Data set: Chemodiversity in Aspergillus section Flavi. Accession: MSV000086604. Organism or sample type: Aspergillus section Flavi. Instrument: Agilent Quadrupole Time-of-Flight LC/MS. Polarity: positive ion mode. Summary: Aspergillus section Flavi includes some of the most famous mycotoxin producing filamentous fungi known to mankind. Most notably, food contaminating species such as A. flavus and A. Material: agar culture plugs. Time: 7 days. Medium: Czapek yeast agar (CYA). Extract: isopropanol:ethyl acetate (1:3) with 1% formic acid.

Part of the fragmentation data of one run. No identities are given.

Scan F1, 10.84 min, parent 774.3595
ions = [(774.3612,100),(498.1945,18),(720.3295,11),(516.2028,5),(534.2152,2),(258.0475,1),(738.3367,1),(471.1695,1),(177.1381,1),(497.1916,1),(456.1437,1),(721.3329,1),(437.1263,1),(656.2878,1)]

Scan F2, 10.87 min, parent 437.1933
ions = [(188.9138,100),(297.2227,70),(189.1522,46),(285.1042,45),(246.9484,23),(110.0670,21),(84.9608,11),(288.7389,9),(191.0325,9),(277.1146,4),(188.9891,3),(297.3147,3)]

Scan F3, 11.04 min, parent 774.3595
ions = [(498.1916,100),(516.2036,39),(277.0641,30),(415.1051,24),(488.1750,20),(438.1358,18),(534.2144,17),(275.0480,15),(462.1543,15),(441.1221,12),(402.0980,11),(469.1524,11),(387.1206,11),(247.0149,9)]

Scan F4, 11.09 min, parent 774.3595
ions = [(498.1917,100),(534.2142,27),(462.1538,25),(516.2051,23),(441.1241,20),(488.1706,19),(455.1373,17),(469.1530,16),(277.0625,13),(275.0460,11),(455.1751,11),(427.1060,11),(358.0789,10),(437.1235,10)]

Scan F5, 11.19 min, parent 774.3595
ions = [(498.1939,100),(516.2034,58),(441.1210,35),(534.2141,32),(488.1719,27),(277.0631,27),(275.0464,21),(437.1239,18),(456.1443,18),(223.1442,17),(276.0567,16),(415.1050,15),(249.0324,15),(437.1630,14)]

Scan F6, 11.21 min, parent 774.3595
ions = [(498.1928,100),(516.2018,45),(277.0634,37),(534.2124,26),(470.1625,21),(462.1548,19),(451.1434,18),(469.1523,17),(415.1068,15),(234.0078,12),(401.0901,11),(414.1358,11),(205.1319,10),(427.1047,10)]

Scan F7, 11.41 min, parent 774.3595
ions = [(498.1936,100),(516.2030,24),(462.1572,22),(469.1544,19),(441.1243,17),(488.1694,17),(534.2109,15),(427.1073,11),(415.1069,11),(413.1292,11),(470.1594,11),(774.3607,11),(459.1353,10),(275.0462,10)]

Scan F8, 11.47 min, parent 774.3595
ions = [(498.1920,100),(516.2020,47),(469.1544,31),(534.2149,20),(277.0625,20),(462.1577,19),(488.1713,19),(427.1376,18),(415.1049,17),(437.1254,16),(774.3605,13),(397.0959,12),(455.1749,11),(164.0934,10)]

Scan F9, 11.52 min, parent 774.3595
ions = [(498.1929,100),(516.2030,38),(534.2129,34),(277.0633,17),(415.1065,16),(488.1708,16),(275.0473,15),(462.1558,13),(455.1376,11),(413.1250,11),(469.1548,10),(470.1608,10),(441.1168,10),(774.3539,9)]

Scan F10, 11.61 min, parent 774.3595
ions = [(498.1934,100),(516.2042,30),(534.2163,29),(441.1218,25),(277.0629,18),(462.1548,14),(415.1057,14),(488.1682,13),(469.1533,13),(459.1325,12),(236.0230,11),(774.3578,11),(401.0902,10),(433.1180,10)]

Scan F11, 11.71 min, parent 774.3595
ions = [(498.1946,100),(516.2012,32),(488.1708,31),(441.1190,23),(534.2135,22),(362.1173,21),(277.0629,20),(470.1636,19),(275.0472,16),(415.1066,15),(469.1488,15),(372.1010,15),(462.1534,15),(774.3575,14)]

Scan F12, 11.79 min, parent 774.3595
ions = [(774.3618,100),(498.1941,13),(720.3260,10),(275.0477,4),(590.4967,3),(739.3452,3),(579.1237,2),(534.2179,2),(642.1728,2),(415.1058,2),(769.5737,2),(257.0351,2),(470.1619,1),(721.3271,1)]

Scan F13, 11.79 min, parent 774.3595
ions = [(498.1929,100),(516.2018,35),(415.1056,30),(488.1723,22),(451.1430,21),(277.0612,20),(455.1350,18),(275.0469,16),(481.1893,16),(465.1632,15),(384.0829,14),(534.2146,12),(462.1530,11),(82.0302,11)]

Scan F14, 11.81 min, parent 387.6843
ions = [(249.0331,100),(163.0844,96),(261.0304,95),(110.0475,86),(137.0714,81),(232.9999,80),(181.0952,80),(151.0514,76),(112.9924,65),(165.0653,64),(177.0117,62),(93.0456,62),(219.9907,61),(135.0914,60)]

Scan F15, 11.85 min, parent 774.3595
ions = [(498.1924,100),(516.2039,37),(488.1712,28),(534.2135,23),(223.1420,19),(275.0468,18),(470.1592,15),(774.3597,15),(222.0103,13),(427.1024,12),(444.1479,12),(427.1376,12),(298.0561,12),(441.1154,11)]

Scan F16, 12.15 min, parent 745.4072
ions = [(505.2606,100),(469.2395,96),(487.2496,63),(433.2035,49),(745.4057,16),(415.1936,8),(265.1127,6),(506.2612,3),(488.2503,3),(434.2034,2),(332.0818,2),(369.1863,2)]

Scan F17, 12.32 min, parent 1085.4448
ions = [(845.3008,100),(829.3047,40),(1085.4469,24),(827.2922,14),(830.3076,6),(846.3049,4),(809.2732,2),(845.4334,2),(589.1506,2)]

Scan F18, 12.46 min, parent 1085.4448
ions = [(845.2983,100),(829.3033,44),(1085.4410,19),(827.2879,18),(846.3011,15),(830.3015,4),(811.2953,3),(607.1713,2),(605.1552,2)]

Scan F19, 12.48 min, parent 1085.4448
ions = [(845.2990,100),(829.3051,37),(1085.4417,28),(827.2857,13),(846.3017,8),(830.2995,4),(367.0189,2),(845.4115,2)]

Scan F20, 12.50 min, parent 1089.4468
ions = [(849.3033,100),(833.3062,26),(1089.4452,18),(831.2905,10),(834.3022,5),(848.2969,5),(393.0381,4),(850.2970,3),(505.0969,3),(759.2353,3),(773.2563,2)]

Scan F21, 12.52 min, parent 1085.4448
ions = [(845.2986,100),(829.3024,38),(1085.4424,25),(827.2915,16),(846.3022,9),(607.1716,4),(828.2828,3),(623.1541,3),(830.3079,3),(753.2402,2),(728.1430,2)]

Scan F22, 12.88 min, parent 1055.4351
ions = [(815.2903,100),(829.3048,43),(816.2957,13),(797.2817,5),(1055.4403,5),(811.2905,4),(830.3094,3),(593.1537,3),(367.0189,2),(575.1401,2),(325.2059,2),(180.1364,2)]

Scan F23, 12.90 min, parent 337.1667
ions = [(337.1680,100),(225.0433,26),(170.9939,19),(297.1434,11),(335.1485,10),(185.0097,9),(227.0567,8),(226.0492,7),(209.0074,7),(255.1498,7),(235.0985,6),(156.9788,5),(333.1363,5),(253.0731,4)]

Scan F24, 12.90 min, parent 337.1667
ions = [(112.9890,100),(98.9723,59),(136.9890,41),(124.9891,37),(170.9945,36),(122.9736,32),(148.9893,32),(110.9730,27),(139.0040,21),(95.0854,21),(151.0051,20),(98.0597,19),(115.9764,16),(150.9794,14)]

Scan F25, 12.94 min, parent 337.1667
ions = [(337.1670,100),(225.0420,21),(197.0100,11),(170.9938,11),(57.0696,10),(156.9779,10),(185.0079,10),(213.0395,7),(95.0831,6),(123.1150,6),(335.1481,6),(291.0179,5),(223.0237,5),(167.0350,5)]

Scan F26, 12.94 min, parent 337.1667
ions = [(170.9942,100),(185.0113,54),(337.1624,26),(197.0086,26),(199.0252,24),(225.0404,19),(153.0213,17),(156.9794,16),(128.9849,16),(179.0354,16),(237.0415,16),(181.0513,13),(197.1084,12),(198.0203,12)]

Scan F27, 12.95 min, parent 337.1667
ions = [(156.9788,100),(112.9885,69),(136.9891,67),(98.9735,53),(124.9882,48),(148.9893,48),(163.0048,31),(151.0046,29),(46.9940,26),(127.0059,25),(139.9770,24),(122.9735,17),(143.9675,16),(116.9483,16)]

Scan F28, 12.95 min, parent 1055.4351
ions = [(1055.4374,100),(815.2876,21),(829.3020,5),(816.2923,2),(758.2505,1),(816.0377,1),(1051.4724,1),(406.7881,1),(1052.5404,1),(834.9926,1)]

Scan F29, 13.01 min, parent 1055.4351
ions = [(815.2872,100),(829.3041,23),(816.2915,11),(1055.4304,9),(797.2755,7),(607.1640,5),(811.2891,3),(816.6993,3),(595.1243,3),(793.2791,2),(812.1941,2)]

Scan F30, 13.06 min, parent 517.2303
ions = [(517.2322,100),(241.1534,80),(227.1389,24),(209.1280,5),(169.0975,4),(223.1443,3),(219.9987,3),(354.4055,2),(425.3105,2),(514.7977,2)]
